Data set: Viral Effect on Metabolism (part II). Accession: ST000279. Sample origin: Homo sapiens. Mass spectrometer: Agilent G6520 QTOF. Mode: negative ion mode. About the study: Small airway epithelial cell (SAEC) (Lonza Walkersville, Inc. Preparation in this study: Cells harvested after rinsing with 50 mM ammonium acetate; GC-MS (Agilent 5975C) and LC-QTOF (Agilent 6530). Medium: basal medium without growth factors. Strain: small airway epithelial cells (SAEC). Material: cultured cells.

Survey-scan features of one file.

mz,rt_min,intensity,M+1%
966.832,9.92,2.0e3,-
689.017,9.92,1.8e3,-
734.002,9.92,1.5e3,-
211.073,9.92,1.2e3,-
787.968,9.92,1.1e3,-
413.966,9.94,2.5e3,-
677.039,9.94,1.8e3,-
787.200,9.94,1.6e3,-
1110.996,9.94,1.5e3,-
1196.667,9.94,1.4e3,-
456.199,9.94,1.2e3,-
744.973,9.94,1.1e3,-
1107.001,9.95,3.2e3,-
1047.045,9.95,2.8e3,-
490.906,9.95,2.0e3,-
416.965,9.95,1.5e3,-
550.863,9.95,1.3e3,-
146.050,9.95,1.3e3,-
905.113,9.95,1.2e3,-
412.204,9.95,1.1e3,-
645.032,9.95,1.0e3,-
529.116,9.97,1.9e3,-
1050.047,9.97,1.6e3,-
590.833,9.97,1.5e3,-
405.069,9.97,1.2e3,-
522.281,9.97,1.2e3,-
270.974,9.97,1.2e3,-
434.945,9.99,3.2e3,-
729.240,9.99,2.3e3,-
492.902,9.99,2.2e3,-
209.077,9.99,2.1e3,-
469.928,9.99,1.7e3,-
789.194,9.99,1.5e3,-
731.234,9.99,1.4e3,-
217.083,9.99,1.4e3,-
706.992,9.99,1.0e3,-
548.863,9.99,1.0e3,-
506.028,9.99,9.8e2,-
934.128,10.00,3.0e3,-
527.122,10.00,2.3e3,-
